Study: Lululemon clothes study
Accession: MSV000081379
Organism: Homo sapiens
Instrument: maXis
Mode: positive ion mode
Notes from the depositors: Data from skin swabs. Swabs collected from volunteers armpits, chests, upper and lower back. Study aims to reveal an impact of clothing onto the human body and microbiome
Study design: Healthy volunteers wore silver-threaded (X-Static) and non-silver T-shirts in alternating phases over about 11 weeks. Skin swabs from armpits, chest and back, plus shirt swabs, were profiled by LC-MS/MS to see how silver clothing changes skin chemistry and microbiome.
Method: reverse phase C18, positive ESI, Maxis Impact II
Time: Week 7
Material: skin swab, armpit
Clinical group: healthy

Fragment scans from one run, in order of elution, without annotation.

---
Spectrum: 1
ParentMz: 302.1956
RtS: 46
mz_array: [102.092, 123.116, 124.126, 128.114, 157.092, 173.092, 184.168, 185.097, 202.146, 226.048, 243.014, 251.927, 283.017, 302.195]
intensity_array: [29, 8, 8, 10, 9, 9, 8, 8, 8, 9, 9, 8, 8, 100]

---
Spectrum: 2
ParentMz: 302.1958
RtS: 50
mz_array: [102.092, 103.094, 120.077, 123.087, 157.082, 162.080, 163.078, 185.173, 201.114, 259.994, 276.923, 286.088, 292.108, 302.196]
intensity_array: [15, 6, 6, 6, 6, 5, 5, 6, 6, 6, 7, 6, 8, 100]

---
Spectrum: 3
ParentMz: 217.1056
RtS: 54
mz_array: [103.058, 120.079, 152.951, 157.077, 158.057, 174.968, 217.105]
intensity_array: [11, 11, 8, 12, 16, 14, 100]

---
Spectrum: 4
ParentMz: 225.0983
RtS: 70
mz_array: [125.098, 133.102, 159.973, 162.024, 162.867, 204.030, 225.099]
intensity_array: [22, 26, 10, 19, 5, 22, 100]

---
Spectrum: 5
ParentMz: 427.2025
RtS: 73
mz_array: [188.075, 205.104, 218.033, 225.055, 225.096, 226.089, 227.087, 249.058, 287.001, 353.082, 377.000, 377.758, 379.025, 424.799]
intensity_array: [21, 20, 23, 21, 100, 39, 21, 26, 26, 31, 21, 23, 21, 24]

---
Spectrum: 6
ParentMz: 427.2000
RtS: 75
mz_array: [108.052, 144.012, 183.100, 223.079, 225.096, 226.109, 227.082, 242.028, 244.077, 267.083, 284.050, 334.813, 376.417, 381.137]
intensity_array: [29, 23, 27, 26, 100, 30, 31, 18, 19, 20, 27, 22, 17, 20]

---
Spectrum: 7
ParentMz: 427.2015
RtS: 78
mz_array: [114.091, 132.079, 146.063, 159.102, 183.003, 219.013, 225.095, 227.091, 229.990, 265.118, 330.016, 363.102, 381.036, 382.114]
intensity_array: [18, 24, 23, 25, 20, 19, 100, 19, 25, 20, 29, 18, 27, 23]

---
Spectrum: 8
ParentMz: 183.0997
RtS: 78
mz_array: [84.959, 137.060, 141.958, 147.010, 147.046, 148.977, 152.047, 156.129, 159.971, 165.047, 165.088, 177.976, 179.984, 183.099]
intensity_array: [10, 8, 15, 8, 6, 8, 9, 6, 33, 8, 8, 14, 10, 100]

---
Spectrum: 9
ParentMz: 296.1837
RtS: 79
mz_array: [130.091, 173.134, 181.084, 183.098, 184.071, 184.109, 187.071, 235.058, 266.946, 267.946, 275.252, 277.121, 277.921, 294.095]
intensity_array: [22, 25, 15, 100, 31, 26, 17, 30, 19, 24, 17, 26, 28, 17]

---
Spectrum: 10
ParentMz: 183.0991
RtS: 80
mz_array: [85.064, 97.970, 125.064, 130.075, 137.062, 141.943, 141.960, 159.969, 165.065, 165.088, 177.973, 183.097]
intensity_array: [8, 8, 11, 15, 5, 8, 7, 22, 7, 18, 9, 100]

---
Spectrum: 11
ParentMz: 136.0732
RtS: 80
mz_array: [95.302, 136.074]
intensity_array: [9, 100]

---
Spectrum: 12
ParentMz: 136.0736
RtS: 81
mz_array: [119.091, 136.073]
intensity_array: [7, 100]

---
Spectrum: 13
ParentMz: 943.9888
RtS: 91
mz_array: [108.892, 175.031, 197.082, 637.938, 706.754, 746.915, 769.817, 821.912, 856.694, 869.888, 922.458, 932.234, 936.605, 943.990]
intensity_array: [4, 14, 13, 12, 4, 15, 12, 21, 17, 13, 5, 9, 7, 100]

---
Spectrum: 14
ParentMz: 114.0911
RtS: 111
mz_array: [114.092]
intensity_array: [100]

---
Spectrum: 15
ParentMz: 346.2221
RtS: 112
mz_array: [95.090, 102.091, 103.090, 123.120, 137.116, 139.060, 145.052, 170.115, 184.991, 211.090, 257.070, 289.059, 331.185, 346.220]
intensity_array: [9, 11, 7, 5, 7, 6, 7, 8, 6, 5, 7, 5, 5, 100]

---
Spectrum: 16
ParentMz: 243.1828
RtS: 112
mz_array: [102.091, 103.092, 121.120, 123.114, 128.107, 145.039, 168.977, 185.075, 187.011, 193.138, 202.109, 211.875, 227.028, 243.183]
intensity_array: [100, 15, 19, 12, 17, 17, 11, 12, 11, 29, 48, 13, 16, 69]

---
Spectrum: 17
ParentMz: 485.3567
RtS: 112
mz_array: [102.071, 102.091, 128.102, 144.084, 157.074, 184.169, 232.136, 261.076, 290.015, 297.141, 302.190, 370.198, 379.230, 485.358]
intensity_array: [15, 31, 14, 14, 14, 15, 21, 17, 19, 16, 16, 21, 14, 100]

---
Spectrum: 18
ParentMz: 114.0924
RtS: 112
mz_array: [79.295, 114.092]
intensity_array: [11, 100]

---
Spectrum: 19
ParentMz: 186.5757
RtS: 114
mz_array: [84.075, 121.990, 124.005, 131.024, 133.035, 139.046, 142.019, 143.058, 152.021, 157.057, 159.052, 165.045, 166.063, 175.067]
intensity_array: [36, 36, 49, 35, 37, 43, 34, 36, 34, 100, 40, 43, 44, 45]

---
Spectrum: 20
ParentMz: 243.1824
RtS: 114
mz_array: [102.093, 102.110, 113.075, 123.119, 128.110, 140.110, 162.067, 193.134, 202.089, 204.033, 226.114, 228.112, 243.185]
intensity_array: [100, 15, 18, 23, 20, 9, 30, 36, 28, 24, 19, 25, 59]

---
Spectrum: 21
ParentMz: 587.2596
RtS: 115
mz_array: [183.045, 185.024, 196.129, 201.053, 220.040, 257.154, 258.075, 268.098, 275.160, 297.143, 313.115, 450.185, 459.180, 587.260]
intensity_array: [20, 24, 17, 36, 17, 20, 22, 18, 22, 42, 63, 21, 28, 100]

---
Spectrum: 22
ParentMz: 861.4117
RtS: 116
mz_array: [183.042, 268.098, 269.078, 313.112, 329.111, 371.121, 373.099, 415.112, 450.186, 459.174, 501.186, 502.180, 587.258, 588.261]
intensity_array: [6, 8, 7, 6, 16, 8, 16, 12, 9, 11, 20, 6, 100, 43]

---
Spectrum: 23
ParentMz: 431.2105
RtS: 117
mz_array: [111.080, 129.067, 130.050, 147.076, 183.044, 201.054, 219.065, 240.123, 257.150, 258.153, 268.092, 275.160, 327.134, 329.114]
intensity_array: [37, 14, 16, 14, 18, 16, 10, 13, 100, 13, 12, 68, 12, 11]

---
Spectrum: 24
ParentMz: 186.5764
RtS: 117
mz_array: [95.089, 97.988, 107.083, 114.999, 124.008, 128.965, 146.957, 160.030, 165.047, 166.066, 175.068, 178.049, 184.068, 185.023]
intensity_array: [77, 70, 65, 62, 75, 75, 62, 43, 100, 100, 88, 83, 95, 77]

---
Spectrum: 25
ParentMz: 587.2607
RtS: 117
mz_array: [183.039, 225.055, 275.157, 297.133, 313.113, 329.116, 336.089, 371.126, 415.117, 450.190, 450.685, 501.192, 502.194, 587.260]
intensity_array: [21, 19, 33, 26, 48, 20, 20, 38, 26, 19, 26, 19, 23, 100]

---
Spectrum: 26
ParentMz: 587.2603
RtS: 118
mz_array: [183.036, 219.068, 279.088, 298.136, 307.091, 313.116, 314.128, 329.117, 353.108, 415.105, 441.173, 450.181, 503.220, 587.262]
intensity_array: [23, 24, 23, 21, 22, 100, 25, 28, 24, 41, 21, 27, 21, 95]

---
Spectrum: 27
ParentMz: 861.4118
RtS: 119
mz_array: [183.043, 201.052, 268.094, 310.105, 329.114, 373.103, 415.115, 450.686, 459.177, 501.185, 502.188, 587.260, 588.264, 589.272]
intensity_array: [14, 6, 6, 7, 10, 8, 10, 8, 7, 23, 8, 100, 35, 7]

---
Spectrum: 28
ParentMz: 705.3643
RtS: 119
mz_array: [183.042, 257.151, 268.098, 275.161, 276.163, 355.096, 373.104, 415.116, 431.212, 459.171, 501.186, 587.261, 588.265, 589.266]
intensity_array: [14, 55, 18, 96, 17, 12, 12, 13, 19, 12, 29, 100, 24, 19]

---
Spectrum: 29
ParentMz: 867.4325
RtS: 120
mz_array: [231.057, 233.048, 269.026, 275.155, 319.125, 322.088, 452.190, 458.171, 487.200, 489.156, 505.191, 573.269, 588.261, 593.278]
intensity_array: [61, 32, 37, 33, 90, 31, 38, 32, 33, 44, 60, 40, 54, 100]

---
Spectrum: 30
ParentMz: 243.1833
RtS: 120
mz_array: [85.065, 102.092, 103.095, 123.116, 184.168, 243.184]
intensity_array: [6, 96, 7, 27, 4, 100]

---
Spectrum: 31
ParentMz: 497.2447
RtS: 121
mz_array: [101.078, 131.047, 169.081, 174.005, 241.075, 258.083, 281.131, 285.102, 297.112, 297.146, 304.830, 331.121, 358.676, 364.675]
intensity_array: [32, 26, 25, 25, 26, 25, 25, 30, 39, 100, 30, 31, 25, 26]

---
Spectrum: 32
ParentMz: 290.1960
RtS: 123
mz_array: [85.028, 91.056, 139.044, 145.051, 152.066, 168.059, 216.132, 233.912, 242.924, 246.172, 258.163, 261.030, 280.080, 290.197]
intensity_array: [20, 13, 18, 13, 17, 20, 17, 15, 13, 17, 20, 18, 18, 100]

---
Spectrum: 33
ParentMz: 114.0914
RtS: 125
mz_array: [111.368, 114.092]
intensity_array: [12, 100]

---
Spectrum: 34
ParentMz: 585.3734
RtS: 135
mz_array: [102.090, 177.100, 185.010, 258.061, 285.206, 327.976, 348.167, 385.273, 431.922, 441.485, 467.318, 530.972, 569.291, 585.373]
intensity_array: [19, 16, 12, 21, 14, 14, 14, 17, 13, 24, 14, 21, 16, 100]

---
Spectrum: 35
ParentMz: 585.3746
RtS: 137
mz_array: [102.091, 124.124, 128.108, 202.109, 284.189, 285.184, 314.135, 326.143, 378.122, 385.272, 467.295, 582.784, 583.823, 585.374]
intensity_array: [13, 6, 9, 15, 14, 9, 6, 7, 6, 16, 6, 6, 9, 100]

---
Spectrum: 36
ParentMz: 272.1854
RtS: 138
mz_array: [120.079, 140.143, 147.112, 177.005, 182.120, 202.106, 209.119, 215.158, 237.121, 253.104, 255.960, 256.081, 258.125, 272.187]
intensity_array: [8, 11, 8, 8, 11, 9, 8, 10, 8, 8, 8, 11, 8, 100]

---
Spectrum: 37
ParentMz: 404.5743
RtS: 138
mz_array: [129.104, 147.115, 161.156, 170.064, 170.097, 177.113, 181.057, 187.153, 213.092, 257.061, 317.916, 334.103, 353.060, 353.206]
intensity_array: [93, 79, 67, 72, 86, 86, 74, 88, 77, 74, 72, 74, 100, 72]

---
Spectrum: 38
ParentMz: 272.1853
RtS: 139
mz_array: [90.946, 99.048, 114.051, 123.114, 133.052, 133.093, 140.143, 170.100, 171.125, 190.050, 202.107, 242.999, 259.179, 272.185]
intensity_array: [22, 18, 18, 36, 19, 17, 21, 14, 22, 22, 29, 28, 20, 100]

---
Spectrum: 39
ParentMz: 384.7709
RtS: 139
mz_array: [101.024, 102.092, 103.092, 123.114, 128.108, 202.108, 203.110, 284.185, 304.107, 324.224, 344.191, 359.978, 362.101, 384.772]
intensity_array: [17, 96, 14, 17, 15, 64, 27, 52, 20, 40, 13, 14, 20, 100]

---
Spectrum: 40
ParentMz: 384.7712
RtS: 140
mz_array: [102.074, 102.090, 124.124, 128.109, 145.047, 166.060, 202.061, 202.109, 204.113, 223.109, 284.179, 334.132, 337.274, 368.186]
intensity_array: [15, 100, 15, 14, 16, 15, 13, 18, 18, 14, 17, 15, 18, 15]

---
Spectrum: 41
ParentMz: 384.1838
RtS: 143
mz_array: [131.089, 157.104, 169.103, 195.119, 199.147, 213.165, 251.176, 261.112, 269.184, 286.219, 287.215, 304.228, 323.108, 384.183]
intensity_array: [9, 18, 9, 10, 22, 14, 13, 9, 20, 33, 10, 12, 10, 100]

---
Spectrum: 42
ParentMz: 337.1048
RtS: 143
mz_array: [76.041, 86.095, 136.057, 155.118, 173.123, 197.133, 199.057, 257.223, 275.146, 291.101, 293.147, 335.188, 335.254, 337.105]
intensity_array: [19, 24, 15, 21, 16, 31, 15, 23, 20, 26, 30, 26, 24, 100]

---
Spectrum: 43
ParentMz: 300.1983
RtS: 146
mz_array: [123.121, 145.061, 159.092, 169.132, 196.029, 202.078, 211.088, 216.118, 220.989, 225.070, 246.147, 277.045, 282.060, 300.195]
intensity_array: [24, 25, 36, 20, 31, 23, 21, 54, 25, 21, 22, 22, 21, 100]

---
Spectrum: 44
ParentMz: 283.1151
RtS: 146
mz_array: [92.057, 97.029, 123.083, 136.071, 159.017, 173.215, 176.068, 181.090, 183.113, 241.025, 242.115, 256.129, 265.140, 283.116]
intensity_array: [6, 7, 5, 6, 7, 6, 8, 5, 7, 8, 8, 6, 11, 100]

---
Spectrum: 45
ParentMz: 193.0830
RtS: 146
mz_array: [120.081, 129.980, 135.041, 140.957, 151.102, 157.087, 157.966, 158.979, 162.065, 173.058, 176.965, 176.989, 187.009, 193.083]
intensity_array: [15, 16, 12, 24, 18, 23, 21, 12, 29, 21, 13, 16, 18, 100]

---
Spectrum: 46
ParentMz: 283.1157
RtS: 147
mz_array: [97.064, 115.038, 117.080, 137.863, 156.055, 190.118, 212.987, 226.012, 238.119, 263.900, 265.139, 268.087, 281.131, 283.117]
intensity_array: [12, 12, 12, 13, 12, 11, 12, 10, 15, 10, 18, 12, 11, 100]

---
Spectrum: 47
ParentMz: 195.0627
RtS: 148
mz_array: [77.015, 120.081, 136.069, 136.969, 158.969, 158.989, 167.000, 171.967, 176.980, 193.084, 195.063]
intensity_array: [6, 9, 8, 8, 9, 7, 8, 7, 22, 9, 100]

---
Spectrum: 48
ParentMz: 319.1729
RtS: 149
mz_array: [116.057, 121.063, 159.050, 179.051, 190.949, 193.087, 214.942, 227.923, 245.024, 274.143, 301.018, 301.194, 317.171, 319.175]
intensity_array: [10, 9, 9, 7, 9, 9, 11, 7, 9, 9, 9, 8, 11, 100]

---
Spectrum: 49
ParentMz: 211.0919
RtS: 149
mz_array: [94.066, 119.084, 123.041, 139.042, 161.012, 165.104, 167.016, 167.067, 175.076, 175.147, 177.079, 192.062, 195.063, 195.093]
intensity_array: [45, 74, 62, 60, 64, 100, 50, 76, 60, 69, 45, 76, 83, 50]

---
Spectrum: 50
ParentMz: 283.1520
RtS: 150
mz_array: [137.097, 141.052, 146.976, 165.088, 185.121, 195.004, 202.109, 205.921, 250.964, 259.054, 260.089, 265.146, 266.151, 283.150]
intensity_array: [12, 14, 13, 15, 14, 15, 12, 23, 13, 14, 16, 31, 14, 100]

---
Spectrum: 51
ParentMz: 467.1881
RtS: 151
mz_array: [86.097, 216.018, 221.046, 228.098, 255.148, 265.146, 269.111, 282.154, 287.126, 333.077, 387.885, 404.938, 449.179, 467.191]
intensity_array: [6, 7, 7, 6, 6, 6, 6, 6, 7, 6, 8, 8, 12, 100]

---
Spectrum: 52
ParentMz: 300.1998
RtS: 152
mz_array: [95.089, 102.092, 115.038, 123.115, 128.106, 159.067, 193.138, 199.099, 202.106, 216.125, 240.136, 281.058, 284.137, 300.199]
intensity_array: [25, 58, 17, 40, 25, 23, 60, 17, 62, 41, 19, 20, 20, 100]

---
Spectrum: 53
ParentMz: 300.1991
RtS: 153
mz_array: [99.047, 102.091, 115.037, 123.117, 124.121, 145.051, 159.067, 193.141, 202.108, 206.146, 216.122, 217.127, 234.183, 300.199]
intensity_array: [8, 18, 7, 24, 11, 9, 6, 44, 59, 11, 24, 9, 7, 100]

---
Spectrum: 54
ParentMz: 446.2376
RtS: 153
mz_array: [86.096, 102.094, 158.112, 218.115, 221.117, 247.131, 263.140, 265.143, 266.149, 269.085, 351.109, 400.984, 416.780, 446.239]
intensity_array: [13, 14, 14, 13, 18, 16, 15, 18, 14, 19, 15, 14, 17, 100]

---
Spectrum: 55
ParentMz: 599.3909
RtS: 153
mz_array: [102.092, 128.091, 163.081, 184.172, 217.085, 242.137, 289.012, 298.205, 302.196, 361.041, 422.066, 443.995, 453.084, 599.387]
intensity_array: [21, 13, 11, 14, 11, 12, 12, 20, 23, 14, 12, 12, 12, 100]

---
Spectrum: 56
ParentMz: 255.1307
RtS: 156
mz_array: [111.080, 129.063, 145.061, 147.066, 147.084, 158.063, 170.051, 177.092, 195.100, 200.925, 209.128, 221.064, 236.072, 255.130]
intensity_array: [39, 29, 26, 28, 28, 29, 28, 27, 94, 25, 28, 26, 35, 100]

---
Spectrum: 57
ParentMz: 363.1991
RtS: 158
mz_array: [130.055, 159.077, 167.065, 194.121, 207.111, 210.016, 213.037, 225.043, 247.136, 291.166, 297.126, 302.072, 347.172, 363.199]
intensity_array: [7, 7, 8, 8, 10, 7, 7, 7, 7, 7, 7, 11, 7, 100]

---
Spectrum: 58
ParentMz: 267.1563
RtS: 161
mz_array: [84.088, 104.079, 158.067, 163.076, 165.088, 177.005, 183.097, 211.071, 220.100, 223.141, 231.088, 245.005, 249.103, 267.156]
intensity_array: [12, 12, 12, 13, 14, 17, 12, 13, 15, 13, 14, 16, 21, 100]

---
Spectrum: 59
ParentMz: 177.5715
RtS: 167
mz_array: [111.080, 112.085, 124.012, 141.955, 143.062, 152.063, 155.017, 155.046, 157.059, 157.111, 158.061, 160.028, 166.059, 175.036]
intensity_array: [100, 24, 24, 21, 24, 40, 17, 18, 19, 17, 21, 22, 46, 32]

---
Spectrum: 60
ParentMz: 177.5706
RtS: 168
mz_array: [109.992, 111.081, 111.106, 112.080, 124.005, 132.036, 142.016, 148.040, 152.068, 157.059, 160.027, 166.061, 166.167, 170.984]
intensity_array: [15, 100, 14, 16, 25, 15, 49, 14, 15, 15, 17, 19, 19, 16]

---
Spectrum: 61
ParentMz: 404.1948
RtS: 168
mz_array: [111.081, 112.084, 129.065, 147.078, 251.102, 257.150, 258.154, 269.091, 269.118, 270.108, 287.128, 336.158, 337.147, 379.184]
intensity_array: [100, 17, 81, 11, 31, 74, 22, 19, 36, 10, 39, 12, 21, 12]

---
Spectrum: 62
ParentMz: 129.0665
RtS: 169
mz_array: [83.060, 129.066]
intensity_array: [10, 100]

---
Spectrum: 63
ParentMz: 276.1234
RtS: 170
mz_array: [111.081, 112.126, 185.023, 193.120, 202.108, 203.034, 221.041, 226.075, 229.100, 235.052, 246.100, 250.951, 258.086, 269.114]
intensity_array: [100, 13, 29, 12, 12, 12, 23, 13, 13, 12, 16, 12, 16, 19]

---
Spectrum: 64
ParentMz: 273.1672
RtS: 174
mz_array: [91.056, 137.064, 149.138, 151.918, 173.003, 181.063, 185.072, 207.053, 221.090, 225.028, 227.052, 247.048, 263.082, 273.167]
intensity_array: [14, 12, 17, 16, 22, 12, 16, 14, 11, 16, 19, 11, 15, 100]

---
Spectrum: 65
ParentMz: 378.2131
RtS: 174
mz_array: [95.061, 113.058, 131.090, 137.051, 146.089, 151.041, 162.012, 176.126, 213.144, 216.041, 239.078, 318.200, 320.075, 378.213]
intensity_array: [8, 30, 8, 10, 8, 8, 9, 8, 7, 9, 8, 8, 9, 100]

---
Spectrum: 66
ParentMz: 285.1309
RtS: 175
mz_array: [110.077, 155.044, 156.075, 211.064, 215.128, 221.007, 234.064, 241.028, 241.115, 245.058, 267.125, 268.230, 283.147, 285.129]
intensity_array: [12, 13, 11, 8, 7, 8, 9, 8, 12, 8, 8, 12, 8, 100]

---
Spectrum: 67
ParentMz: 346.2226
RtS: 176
mz_array: [85.028, 99.070, 125.086, 130.118, 168.064, 182.045, 211.151, 227.151, 232.114, 286.057, 296.035, 319.110, 335.078, 346.223]
intensity_array: [27, 21, 27, 22, 27, 21, 24, 23, 29, 30, 23, 26, 23, 100]

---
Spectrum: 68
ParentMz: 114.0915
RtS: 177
mz_array: [97.068, 114.092]
intensity_array: [18, 100]

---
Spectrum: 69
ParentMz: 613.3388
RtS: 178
mz_array: [267.119, 267.162, 268.141, 309.136, 367.196, 383.096, 408.001, 410.378, 486.304, 516.177, 539.519, 550.654, 579.510, 613.339]
intensity_array: [16, 28, 15, 16, 17, 18, 17, 19, 19, 17, 16, 21, 16, 100]

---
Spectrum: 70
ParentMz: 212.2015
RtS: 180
mz_array: [85.068, 107.023, 112.110, 117.899, 130.123, 131.052, 149.057, 152.956, 177.169, 179.056, 191.144, 192.217, 204.096, 212.201]
intensity_array: [19, 26, 16, 12, 23, 15, 18, 14, 17, 18, 18, 9, 21, 100]

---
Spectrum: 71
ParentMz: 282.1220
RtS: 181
mz_array: [114.065, 167.106, 172.108, 189.112, 209.047, 217.002, 227.065, 227.125, 228.134, 237.085, 241.149, 245.071, 245.136, 263.077]
intensity_array: [81, 62, 57, 100, 53, 52, 78, 69, 59, 95, 55, 53, 74, 62]

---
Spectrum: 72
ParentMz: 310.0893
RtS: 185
mz_array: [97.030, 121.038, 147.000, 158.974, 171.127, 180.076, 204.079, 227.067, 237.093, 275.057, 277.109, 291.113, 293.031, 293.232]
intensity_array: [100, 53, 49, 56, 74, 65, 54, 72, 53, 51, 56, 67, 53, 56]

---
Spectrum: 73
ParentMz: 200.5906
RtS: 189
mz_array: [115.040, 130.999, 151.136, 153.057, 155.074, 159.052, 165.098, 170.095, 171.151, 177.957, 177.984, 182.123, 182.997, 192.087]
intensity_array: [67, 69, 62, 71, 64, 86, 83, 100, 60, 74, 64, 76, 69, 60]

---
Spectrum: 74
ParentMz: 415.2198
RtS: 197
mz_array: [99.042, 125.049, 159.080, 167.098, 173.113, 205.131, 233.051, 233.081, 235.080, 272.089, 275.063, 279.104, 303.105, 363.155]
intensity_array: [16, 18, 15, 14, 15, 15, 20, 100, 16, 20, 17, 18, 16, 16]

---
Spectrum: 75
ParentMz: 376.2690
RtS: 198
mz_array: [85.027, 85.071, 107.085, 133.111, 135.117, 145.046, 188.124, 199.136, 276.062, 284.130, 297.172, 374.183, 374.254, 376.267]
intensity_array: [11, 15, 11, 12, 11, 24, 13, 21, 11, 11, 14, 63, 100, 41]

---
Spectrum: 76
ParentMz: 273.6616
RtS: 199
mz_array: [85.027, 117.065, 121.037, 133.107, 139.053, 144.102, 147.073, 162.103, 162.123, 197.098, 239.029, 239.054, 244.015, 263.140]
intensity_array: [67, 70, 59, 54, 100, 52, 67, 70, 57, 74, 61, 50, 50, 72]

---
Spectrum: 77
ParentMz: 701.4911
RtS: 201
mz_array: [181.050, 219.111, 238.162, 263.218, 270.040, 319.943, 426.266, 450.194, 517.023, 550.271, 566.880, 601.235, 661.664, 701.492]
intensity_array: [15, 19, 17, 18, 17, 19, 15, 17, 18, 17, 23, 15, 17, 100]

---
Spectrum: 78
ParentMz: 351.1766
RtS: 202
mz_array: [193.081, 204.936, 235.110, 239.088, 244.862, 249.794, 275.133, 301.902, 304.149, 306.083, 322.960, 333.202, 334.212, 351.178]
intensity_array: [34, 30, 31, 51, 34, 45, 36, 31, 30, 48, 30, 31, 30, 100]

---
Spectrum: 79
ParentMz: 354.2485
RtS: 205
mz_array: [101.060, 103.076, 129.090, 133.076, 147.104, 162.027, 184.090, 228.115, 237.032, 273.105, 306.104, 337.216, 341.956, 354.252]
intensity_array: [16, 67, 55, 20, 42, 19, 21, 20, 17, 17, 19, 29, 18, 100]

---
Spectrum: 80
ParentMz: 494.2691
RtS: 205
mz_array: [123.090, 227.094, 269.085, 287.212, 328.091, 344.158, 361.174, 371.126, 459.136, 460.152, 469.555, 477.142, 478.156, 494.274]
intensity_array: [39, 43, 38, 42, 49, 50, 38, 38, 100, 38, 51, 75, 40, 73]

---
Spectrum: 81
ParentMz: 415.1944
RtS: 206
mz_array: [100.051, 169.107, 178.101, 190.019, 209.151, 235.220, 254.116, 333.680, 352.917, 367.224, 396.225, 399.207, 413.209, 415.194]
intensity_array: [4, 5, 4, 4, 4, 4, 5, 5, 5, 4, 4, 5, 6, 100]

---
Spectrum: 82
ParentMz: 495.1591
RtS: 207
mz_array: [188.124, 240.074, 241.194, 251.206, 269.190, 361.163, 423.117, 430.846, 441.123, 443.145, 459.134, 460.150, 461.145, 495.156]
intensity_array: [15, 17, 24, 17, 18, 30, 30, 15, 100, 16, 54, 23, 17, 82]

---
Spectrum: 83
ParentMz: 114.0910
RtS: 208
mz_array: [114.066, 114.092]
intensity_array: [18, 100]

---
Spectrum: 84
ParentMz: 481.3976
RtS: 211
mz_array: [157.094, 177.007, 189.117, 263.092, 265.137, 269.147, 300.096, 326.927, 371.027, 387.128, 401.036, 424.106, 479.263, 481.399]
intensity_array: [11, 11, 12, 15, 11, 13, 12, 11, 16, 11, 12, 12, 11, 100]

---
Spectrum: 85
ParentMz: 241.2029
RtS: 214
mz_array: [84.073, 95.086, 123.117, 124.120, 140.143, 183.149, 206.072, 207.097, 215.021, 220.055, 221.879, 222.906, 231.094, 241.204]
intensity_array: [10, 10, 44, 10, 12, 12, 11, 10, 10, 11, 11, 13, 10, 100]

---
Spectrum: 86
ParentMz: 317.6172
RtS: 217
mz_array: [99.044, 107.052, 115.036, 130.069, 147.080, 153.128, 179.032, 193.109, 219.137, 245.170, 260.096, 281.178, 283.165, 287.212]
intensity_array: [60, 58, 55, 85, 52, 68, 73, 53, 68, 80, 100, 57, 63, 58]

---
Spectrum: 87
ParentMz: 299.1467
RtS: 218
mz_array: [115.046, 153.086, 175.113, 185.862, 198.187, 203.112, 226.099, 231.997, 241.143, 248.949, 280.931, 283.172, 289.063, 299.145]
intensity_array: [13, 11, 14, 13, 21, 15, 12, 13, 13, 15, 13, 12, 14, 100]

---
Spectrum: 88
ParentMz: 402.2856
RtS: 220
mz_array: [103.075, 121.102, 131.106, 139.042, 145.048, 159.085, 163.149, 164.161, 175.130, 204.118, 225.180, 256.952, 400.272, 402.287]
intensity_array: [14, 5, 9, 6, 8, 7, 14, 5, 5, 5, 7, 6, 17, 100]

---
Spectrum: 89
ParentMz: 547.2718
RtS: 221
mz_array: [153.049, 177.111, 201.162, 249.197, 329.243, 370.919, 403.216, 454.926, 481.655, 504.985, 508.163, 526.292, 545.345, 547.273]
intensity_array: [6, 5, 5, 5, 6, 5, 6, 6, 6, 5, 7, 7, 5, 100]

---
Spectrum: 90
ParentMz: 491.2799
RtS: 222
mz_array: [133.084, 143.117, 145.066, 171.096, 213.090, 261.048, 261.112, 303.105, 305.077, 329.221, 396.137, 475.577, 487.736, 491.282]
intensity_array: [25, 24, 25, 24, 33, 25, 27, 25, 24, 25, 24, 33, 25, 100]

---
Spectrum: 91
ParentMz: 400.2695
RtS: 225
mz_array: [119.089, 165.127, 191.147, 235.129, 240.102, 282.087, 307.088, 314.068, 351.214, 367.266, 373.143, 382.231, 384.188, 400.272]
intensity_array: [16, 16, 21, 20, 18, 21, 16, 18, 18, 17, 17, 21, 17, 100]
